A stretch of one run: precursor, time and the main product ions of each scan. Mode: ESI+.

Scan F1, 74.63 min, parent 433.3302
-----
ion 85.096: 357
ion 99.064: 160
ion 127.071: 594
ion 141.053: 633
ion 148.990: 184
ion 208.967: 35
ion 211.000: 54
ion 274.252: 67
ion 275.109: 968
ion 289.072: 999
ion 293.120: 324
ion 307.159: 273
ion 318.983: 42
ion 320.898: 322
ion 322.907: 249
ion 415.328: 193
ion 416.226: 61
-----

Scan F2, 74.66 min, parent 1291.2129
-----
ion 575.602: 72
ion 631.886: 64
ion 733.797: 58
ion 941.086: 65
ion 1092.328: 62
ion 1118.525: 65
ion 1120.636: 58
ion 1124.189: 75
ion 1162.589: 83
ion 1164.385: 67
ion 1174.480: 99
ion 1192.339: 100
ion 1208.210: 61
ion 1214.373: 96
ion 1220.472: 63
ion 1232.533: 169
ion 1234.513: 119
ion 1246.249: 218
ion 1256.426: 84
ion 1273.843: 319
ion 1274.485: 999
ion 1275.511: 194
-----

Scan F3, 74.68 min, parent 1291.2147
-----
ion 579.438: 67
ion 939.879: 75
ion 958.304: 91
ion 1079.477: 71
ion 1082.694: 68
ion 1138.343: 62
ion 1176.226: 101
ion 1203.286: 88
ion 1216.235: 69
ion 1217.268: 217
ion 1230.580: 70
ion 1231.392: 301
ion 1233.310: 118
ion 1234.539: 87
ion 1235.492: 99
ion 1248.543: 177
ion 1249.576: 98
ion 1255.450: 133
ion 1256.486: 117
ion 1272.399: 282
ion 1273.402: 999
ion 1274.264: 485
-----

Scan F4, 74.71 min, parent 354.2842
-----
ion 103.034: 999
ion 175.050: 663
ion 336.344: 75
ion 337.202: 303
-----

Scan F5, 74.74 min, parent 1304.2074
-----
ion 293.346: 47
ion 308.243: 41
ion 647.058: 33
ion 771.952: 32
ion 799.532: 34
ion 808.493: 50
ion 828.855: 43
ion 900.416: 45
ion 978.023: 41
ion 1023.943: 41
ion 1049.276: 47
ion 1230.384: 56
ion 1231.245: 71
ion 1233.675: 46
ion 1245.552: 195
ion 1247.458: 41
ion 1263.562: 38
ion 1269.502: 109
ion 1270.191: 44
ion 1286.582: 223
ion 1287.503: 999
ion 1288.495: 86
-----

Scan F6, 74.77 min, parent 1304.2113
-----
ion 820.859: 37
ion 907.977: 37
ion 912.871: 43
ion 964.994: 38
ion 1038.153: 75
ion 1053.745: 40
ion 1096.077: 36
ion 1173.011: 36
ion 1185.987: 64
ion 1188.926: 51
ion 1189.568: 43
ion 1228.077: 52
ion 1230.545: 39
ion 1235.189: 39
ion 1241.409: 42
ion 1242.383: 44
ion 1244.197: 137
ion 1244.806: 51
ion 1268.507: 51
ion 1269.255: 51
ion 1286.326: 999
ion 1287.379: 162
-----

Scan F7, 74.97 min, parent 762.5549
-----
ion 100.112: 783
ion 184.073: 999
ion 495.265: 68
ion 551.327: 120
ion 607.390: 78
-----

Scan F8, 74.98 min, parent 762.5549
-----
ion 183.983: 291
ion 184.810: 34
ion 607.432: 109
ion 663.469: 999
ion 744.710: 144
ion 745.745: 122
-----

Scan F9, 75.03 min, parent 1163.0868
-----
ion 861.855: 999
ion 889.911: 802
ion 917.944: 52
ion 1145.068: 120
ion 1146.100: 104
-----

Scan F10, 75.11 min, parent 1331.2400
-----
ion 341.354: 90
ion 355.309: 55
ion 395.417: 44
ion 463.467: 91
ion 515.588: 70
ion 685.687: 78
ion 755.862: 48
ion 777.714: 67
ion 823.876: 51
ion 885.903: 93
ion 953.926: 63
ion 960.074: 46
ion 1010.189: 43
ion 1158.200: 65
ion 1164.190: 46
ion 1204.183: 50
ion 1232.194: 51
ion 1271.426: 118
ion 1295.912: 81
ion 1312.488: 61
ion 1313.588: 390
ion 1314.436: 999
-----

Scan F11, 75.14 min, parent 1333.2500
-----
ion 478.514: 31
ion 756.696: 33
ion 1160.242: 55
ion 1192.293: 30
ion 1273.372: 43
ion 1297.472: 45
ion 1298.521: 42
ion 1314.554: 89
ion 1315.697: 310
ion 1316.399: 999
ion 1317.339: 42
-----

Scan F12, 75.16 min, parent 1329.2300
-----
ion 575.745: 232
ion 608.450: 203
ion 645.750: 300
ion 669.865: 216
ion 726.737: 168
ion 744.594: 212
ion 778.994: 251
ion 849.046: 192
ion 940.529: 193
ion 1045.965: 197
ion 1059.020: 205
ion 1140.398: 190
ion 1253.396: 154
ion 1255.718: 298
ion 1271.729: 289
ion 1281.733: 264
ion 1283.817: 355
ion 1293.155: 277
ion 1294.295: 158
ion 1310.644: 718
ion 1311.348: 999
ion 1312.375: 421
-----

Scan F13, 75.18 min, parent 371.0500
-----
ion 100.137: 47
ion 106.085: 52
ion 129.012: 228
ion 147.007: 214
ion 161.089: 63
ion 194.982: 281
ion 241.083: 235
ion 244.228: 69
ion 259.132: 682
ion 260.203: 44
ion 287.231: 52
ion 288.285: 47
ion 294.990: 100
ion 310.373: 77
ion 311.099: 133
ion 325.204: 66
ion 328.327: 54
ion 328.988: 999
ion 352.201: 126
ion 353.166: 402
ion 354.189: 62
ion 355.077: 372
-----

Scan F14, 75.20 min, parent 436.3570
-----
ion 100.091: 533
ion 324.967: 33
ion 391.267: 999
ion 417.419: 36
ion 418.394: 194
ion 419.346: 74
-----

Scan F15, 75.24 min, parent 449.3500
-----
ion 85.121: 250
ion 99.100: 246
ion 100.115: 112
ion 141.067: 832
ion 142.117: 644
ion 143.110: 141
ion 148.957: 45
ion 150.019: 47
ion 289.172: 414
ion 290.192: 955
ion 291.142: 999
ion 307.277: 84
ion 308.182: 246
ion 309.206: 322
ion 389.404: 54
ion 391.418: 87
ion 403.468: 34
ion 413.394: 119
ion 430.431: 37
ion 431.388: 677
ion 432.424: 94
ion 433.153: 55
-----

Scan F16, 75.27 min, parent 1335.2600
-----
ion 342.369: 103
ion 477.456: 90
ion 517.560: 90
ion 529.546: 106
ion 659.620: 81
ion 677.645: 100
ion 682.942: 100
ion 698.977: 107
ion 762.977: 126
ion 929.941: 106
ion 942.935: 93
ion 956.090: 99
ion 971.896: 96
ion 1194.262: 149
ion 1275.497: 227
ion 1276.900: 154
ion 1290.494: 79
ion 1307.303: 83
ion 1316.677: 547
ion 1317.567: 974
ion 1318.384: 999
ion 1319.053: 187
-----

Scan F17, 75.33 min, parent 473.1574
-----
ion 103.075: 33
ion 116.968: 206
ion 195.036: 999
ion 237.083: 377
ion 361.156: 43
ion 417.218: 62
-----

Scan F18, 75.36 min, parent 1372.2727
-----
ion 643.207: 141
ion 738.972: 61
ion 741.635: 71
ion 840.968: 145
ion 953.169: 104
ion 1033.045: 76
ion 1132.236: 100
ion 1190.834: 153
ion 1201.818: 121
ion 1268.343: 131
ion 1285.249: 190
ion 1288.496: 126
ion 1293.008: 136
ion 1304.084: 279
ion 1313.585: 149
ion 1315.633: 374
ion 1323.457: 120
ion 1327.571: 262
ion 1336.680: 197
ion 1341.428: 123
ion 1355.524: 999
-----

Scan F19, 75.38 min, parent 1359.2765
-----
ion 503.171: 196
ion 795.387: 293
ion 847.785: 156
ion 1004.156: 267
ion 1107.262: 542
ion 1131.074: 175
ion 1218.416: 124
ion 1233.332: 376
ion 1241.161: 361
ion 1255.728: 128
ion 1259.544: 134
ion 1273.259: 299
ion 1297.679: 376
ion 1299.609: 329
ion 1300.400: 312
ion 1306.132: 233
ion 1311.230: 310
ion 1314.670: 147
ion 1317.260: 186
ion 1323.494: 379
ion 1341.617: 999
ion 1342.282: 135
-----

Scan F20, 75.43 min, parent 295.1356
-----
ion 99.099: 38
ion 123.145: 64
ion 125.151: 32
ion 137.129: 42
ion 149.099: 68
ion 177.151: 44
ion 179.161: 32
ion 181.216: 34
ion 207.111: 38
ion 221.150: 47
ion 235.046: 172
ion 237.058: 515
ion 240.948: 34
ion 249.256: 42
ion 253.181: 91
ion 259.231: 137
ion 267.260: 62
ion 276.296: 42
ion 277.165: 999
ion 278.267: 106
-----

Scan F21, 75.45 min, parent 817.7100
-----
ion 183.987: 999
ion 184.983: 182
ion 186.062: 46
ion 757.758: 52
ion 759.849: 31
ion 781.937: 51
ion 798.845: 65
ion 799.787: 361
ion 800.753: 63
-----

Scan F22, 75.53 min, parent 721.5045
-----
ion 184.080: 433
ion 185.039: 122
ion 535.323: 81
ion 591.408: 72
ion 604.546: 74
ion 630.795: 70
ion 633.368: 73
ion 647.576: 94
ion 661.522: 515
ion 664.535: 142
ion 665.509: 183
ion 675.758: 69
ion 676.880: 119
ion 677.781: 121
ion 679.545: 75
ion 685.668: 83
ion 686.967: 87
ion 687.838: 91
ion 702.949: 137
ion 703.622: 999
ion 704.535: 168
ion 712.754: 97
-----

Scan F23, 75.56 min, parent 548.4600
-----
ion 123.063: 45
ion 305.318: 79
ion 306.255: 108
ion 417.152: 46
ion 418.367: 84
ion 419.242: 38
ion 431.483: 47
ion 448.418: 111
ion 449.340: 419
ion 460.885: 37
ion 475.504: 84
ion 488.430: 64
ion 490.526: 44
ion 493.118: 60
ion 503.262: 76
ion 512.378: 93
ion 513.460: 98
ion 516.457: 42
ion 519.360: 37
ion 530.423: 999
ion 531.454: 457
ion 539.825: 57
-----

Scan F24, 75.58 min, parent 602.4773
-----
ion 156.068: 306
ion 235.121: 42
ion 263.238: 54
ion 265.253: 46
ion 295.217: 43
ion 319.360: 55
ion 339.407: 41
ion 472.468: 51
ion 485.216: 113
ion 503.556: 83
ion 526.606: 49
ion 527.437: 42
ion 528.559: 54
ion 542.563: 60
ion 544.444: 73
ion 545.610: 71
ion 556.573: 54
ion 566.537: 127
ion 567.440: 64
ion 584.450: 999
ion 585.407: 503
ion 593.540: 52
-----

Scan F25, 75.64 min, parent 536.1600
-----
ion 100.112: 160
ion 147.065: 43
ion 149.045: 487
ion 167.055: 100
ion 221.084: 120
ion 223.063: 98
ion 239.094: 47
ion 281.051: 801
ion 299.061: 999
ion 320.919: 46
ion 326.964: 46
ion 341.017: 98
ion 344.976: 150
ion 358.844: 38
ion 359.028: 135
ion 415.036: 557
ion 417.857: 160
ion 476.869: 279
ion 503.107: 70
-----

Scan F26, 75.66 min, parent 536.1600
-----
ion 281.012: 222
ion 503.129: 335
ion 517.571: 72
ion 519.084: 999
ion 519.788: 40
-----

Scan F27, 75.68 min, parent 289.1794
-----
ion 107.141: 139
ion 114.112: 74
ion 161.160: 119
ion 163.847: 34
ion 177.203: 48
ion 191.223: 31
ion 201.204: 40
ion 207.144: 38
ion 211.119: 32
ion 215.223: 48
ion 224.944: 32
ion 228.164: 146
ion 229.098: 410
ion 230.131: 71
ion 231.089: 37
ion 232.881: 36
ion 243.239: 100
ion 247.194: 121
ion 261.289: 64
ion 271.252: 999
ion 272.241: 198
-----

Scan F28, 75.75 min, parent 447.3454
-----
ion 99.116: 192
ion 141.095: 759
ion 149.028: 44
ion 289.106: 999
ion 289.825: 39
ion 307.179: 295
-----

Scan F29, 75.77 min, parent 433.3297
-----
ion 85.110: 335
ion 99.086: 176
ion 127.091: 594
ion 141.045: 622
ion 148.967: 183
ion 210.974: 54
ion 275.087: 992
ion 288.030: 42
ion 289.132: 999
ion 293.183: 292
ion 307.185: 234
ion 318.950: 55
ion 320.927: 369
ion 322.007: 35
ion 322.922: 270
ion 375.285: 37
ion 414.446: 33
ion 415.347: 149
ion 416.309: 64
ion 433.331: 58
-----

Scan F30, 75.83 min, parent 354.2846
-----
ion 103.076: 999
ion 175.077: 739
ion 337.253: 313
-----

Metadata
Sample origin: Mus musculus
Instrument: LTQ Orbitrap Velos
Time: 4 days
Material: lung
Method: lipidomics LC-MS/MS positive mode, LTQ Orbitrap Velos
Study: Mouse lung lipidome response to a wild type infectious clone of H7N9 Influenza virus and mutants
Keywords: omics, lipidomics, H7N9
